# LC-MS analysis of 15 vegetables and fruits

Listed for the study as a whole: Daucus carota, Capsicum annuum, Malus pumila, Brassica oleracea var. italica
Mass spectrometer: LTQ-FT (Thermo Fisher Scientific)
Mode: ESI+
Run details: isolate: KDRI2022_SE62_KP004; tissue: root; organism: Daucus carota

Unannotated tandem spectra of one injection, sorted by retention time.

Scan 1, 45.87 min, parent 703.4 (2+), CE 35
240.2 (6), 341.1 (10), 371.2 (6), 591.3 (9), 645.1 (26), 650.1 (95), 651.0 (11), 658.9 (100), 659.5 (76), 695.1 (7), 815.4 (8), 818.3 (19), 819.4 (8), 946.4 (27), 947.4 (11), 952.5 (19), 953.5 (9), 1065.4 (7), 1075.5 (34), 1076.5 (20), 1203.5 (14), 1204.5 (8)

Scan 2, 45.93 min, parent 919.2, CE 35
287.0 (100)

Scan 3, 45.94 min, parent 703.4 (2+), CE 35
340.9 (8), 371.2 (4), 454.1 (3), 590.9 (4), 593.7 (3), 602.3 (4), 641.3 (3), 645.2 (15), 647.2 (6), 650.1 (50), 659.1 (100), 694.8 (7), 815.5 (4), 818.4 (12), 819.5 (4), 946.4 (17), 947.5 (3), 952.5 (13), 1075.5 (23), 1076.5 (10), 1203.5 (14), 1204.6 (4)

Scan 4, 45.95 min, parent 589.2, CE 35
279.1 (6), 292.1 (6), 311.0 (34), 312.2 (25), 323.2 (17), 324.1 (26), 336.2 (6), 342.2 (8), 347.2 (5), 366.2 (6), 438.2 (5), 485.3 (5), 505.2 (10), 506.4 (11), 523.2 (8), 524.2 (19), 541.2 (7), 542.1 (26), 559.5 (51), 560.2 (100), 571.0 (7), 572.2 (8)

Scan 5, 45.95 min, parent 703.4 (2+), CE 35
240.1 (3), 341.0 (6), 591.2 (8), 645.0 (11), 650.2 (55), 651.1 (7), 659.1 (100), 660.0 (11), 694.8 (5), 815.4 (6), 818.3 (11), 819.5 (10), 946.4 (15), 947.4 (7), 952.5 (13), 953.5 (7), 1065.5 (7), 1075.5 (21), 1076.5 (9), 1077.5 (4), 1203.6 (10), 1204.6 (5)

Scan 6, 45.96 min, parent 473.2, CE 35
182.0 (8), 207.0 (26), 225.0 (33), 228.8 (23), 245.1 (14), 287.2 (14), 293.0 (10), 309.3 (6), 311.2 (10), 335.1 (11), 341.0 (10), 342.1 (22), 343.2 (17), 344.3 (18), 347.3 (8), 353.2 (12), 368.5 (8), 429.3 (21), 437.3 (16), 452.9 (7), 455.1 (100), 456.1 (16)

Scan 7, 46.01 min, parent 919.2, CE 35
287.1 (100)

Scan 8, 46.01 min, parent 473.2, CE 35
189.1 (17), 207.1 (29), 225.1 (20), 229.0 (24), 246.1 (6), 297.3 (6), 300.1 (6), 310.9 (14), 342.1 (20), 393.3 (7), 410.1 (7), 412.8 (10), 418.9 (7), 419.5 (9), 428.3 (6), 429.3 (31), 435.6 (6), 436.7 (9), 437.3 (10), 455.1 (100), 456.0 (12), 463.7 (14)

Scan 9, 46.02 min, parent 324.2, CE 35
212.1 (4), 268.1 (100)

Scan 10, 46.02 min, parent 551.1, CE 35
303.0 (100), 533.1 (9)

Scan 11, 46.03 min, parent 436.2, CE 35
134.9 (24), 137.2 (9), 230.7 (18), 246.7 (10), 249.0 (88), 257.7 (8), 261.2 (8), 293.4 (9), 317.0 (13), 355.2 (15), 371.9 (9), 383.0 (35), 385.9 (11), 389.5 (19), 390.5 (17), 391.2 (100), 400.6 (52), 401.2 (95), 417.5 (58), 418.3 (83), 419.3 (8), 427.4 (14)

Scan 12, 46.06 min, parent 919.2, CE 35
287.0 (100)

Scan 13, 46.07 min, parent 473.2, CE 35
161.7 (6), 163.0 (17), 181.0 (7), 201.2 (6), 207.1 (15), 224.9 (28), 226.9 (8), 258.3 (4), 275.2 (7), 297.1 (19), 308.8 (5), 311.2 (11), 342.1 (18), 408.0 (10), 409.1 (5), 413.6 (6), 429.1 (25), 432.4 (9), 433.9 (6), 437.0 (16), 455.2 (100), 456.0 (10)

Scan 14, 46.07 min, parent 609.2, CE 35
219.1 (11), 227.0 (4), 269.1 (7), 301.1 (19), 340.0 (26), 340.9 (5), 453.1 (11), 463.1 (100), 467.0 (7), 535.5 (3), 590.3 (13), 591.1 (16)

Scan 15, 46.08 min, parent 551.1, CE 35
303.0 (100), 533.2 (4)

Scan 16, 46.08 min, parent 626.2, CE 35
189.2 (18), 203.1 (6), 219.2 (84), 222.9 (9), 343.2 (6), 355.1 (6), 377.1 (7), 387.3 (9), 411.2 (7), 448.7 (8), 459.3 (10), 470.5 (12), 507.9 (13), 538.4 (10), 582.5 (9), 589.4 (9), 590.8 (100), 591.7 (7), 597.3 (12), 601.3 (13), 608.2 (16), 608.9 (41)

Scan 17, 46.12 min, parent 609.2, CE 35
203.1 (5), 219.2 (31), 226.7 (6), 251.1 (11), 265.0 (7), 269.1 (34), 301.1 (13), 311.9 (13), 340.1 (100), 341.1 (16), 382.2 (5), 383.4 (6), 453.2 (48), 454.2 (10), 463.1 (88), 467.1 (21), 555.0 (4), 562.5 (7), 566.0 (7), 573.2 (8), 590.3 (23), 591.1 (29)

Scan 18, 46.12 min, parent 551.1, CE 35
303.0 (100), 533.1 (4)

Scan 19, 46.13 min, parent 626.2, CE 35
204.9 (6), 219.1 (100), 236.6 (24), 247.2 (12), 318.3 (6), 327.3 (7), 343.0 (15), 384.2 (8), 393.0 (22), 446.3 (6), 479.4 (12), 484.7 (8), 496.1 (6), 566.4 (12), 570.3 (7), 582.5 (10), 590.5 (63), 591.1 (74), 594.6 (6), 608.6 (50), 609.3 (33), 617.4 (6)

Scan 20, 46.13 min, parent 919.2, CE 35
287.0 (100), 288.1 (26)

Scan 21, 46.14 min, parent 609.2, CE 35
205.2 (9), 219.1 (29), 222.2 (7), 227.0 (17), 251.1 (12), 269.1 (26), 311.7 (17), 313.2 (8), 340.0 (43), 341.1 (64), 355.2 (8), 383.3 (8), 431.8 (9), 453.1 (14), 454.1 (60), 455.2 (18), 462.8 (16), 463.9 (67), 468.3 (8), 539.3 (16), 591.5 (100), 592.4 (32)

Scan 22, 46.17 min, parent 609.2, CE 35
189.0 (4), 203.1 (7), 219.1 (20), 223.2 (3), 227.0 (15), 251.2 (13), 269.2 (38), 270.2 (4), 300.9 (6), 311.8 (11), 340.0 (100), 341.1 (19), 382.2 (12), 453.2 (48), 454.2 (7), 463.2 (32), 466.9 (10), 519.1 (4), 565.9 (4), 573.3 (5), 590.2 (37), 591.3 (32)

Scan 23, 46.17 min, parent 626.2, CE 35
203.1 (9), 219.2 (84), 236.9 (12), 341.8 (11), 371.0 (11), 376.4 (7), 378.4 (7), 393.2 (9), 466.7 (29), 472.2 (8), 479.5 (11), 509.0 (13), 522.6 (12), 534.1 (16), 555.1 (15), 580.2 (11), 582.0 (8), 590.4 (11), 591.0 (94), 603.2 (8), 608.0 (18), 608.7 (100)

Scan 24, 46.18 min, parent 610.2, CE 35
204.1 (10), 219.3 (19), 220.0 (30), 227.5 (11), 252.1 (19), 265.2 (15), 269.2 (30), 270.3 (17), 313.0 (13), 340.1 (30), 341.1 (92), 440.6 (11), 453.3 (25), 454.3 (46), 462.8 (22), 464.2 (22), 467.0 (12), 468.0 (9), 529.9 (8), 574.3 (20), 591.4 (100), 592.2 (41)

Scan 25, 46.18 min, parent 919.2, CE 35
287.0 (100), 288.0 (21)

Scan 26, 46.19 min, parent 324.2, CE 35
212.0 (4), 268.1 (100)

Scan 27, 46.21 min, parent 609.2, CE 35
219.0 (50), 220.3 (31), 226.8 (46), 245.1 (17), 269.3 (23), 312.8 (15), 340.2 (86), 341.1 (70), 383.3 (49), 422.9 (41), 450.1 (20), 453.1 (16), 454.1 (100), 455.1 (31), 464.1 (60), 468.1 (14), 564.3 (37), 574.3 (45), 591.2 (85), 592.1 (89), 593.2 (18), 600.3 (15)

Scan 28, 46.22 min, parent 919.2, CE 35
287.0 (100), 288.0 (22)

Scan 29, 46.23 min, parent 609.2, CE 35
190.7 (25), 201.3 (26), 206.2 (25), 219.0 (38), 222.1 (25), 271.1 (35), 303.1 (26), 341.2 (25), 343.1 (70), 437.7 (22), 448.2 (23), 449.0 (41), 477.1 (24), 519.3 (22), 549.1 (55), 563.2 (28), 565.8 (25), 575.1 (48), 591.3 (44), 592.6 (31), 593.2 (100), 594.2 (27)

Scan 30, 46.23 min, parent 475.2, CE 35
148.9 (100), 150.9 (18), 163.0 (10), 194.8 (19), 209.1 (66), 226.8 (35), 283.0 (19), 313.2 (17), 327.8 (10), 351.0 (12), 359.3 (16), 377.2 (14), 389.0 (11), 401.9 (9), 403.0 (19), 421.1 (11), 429.3 (20), 431.4 (18), 432.7 (10), 439.3 (25), 457.3 (17), 466.1 (13)
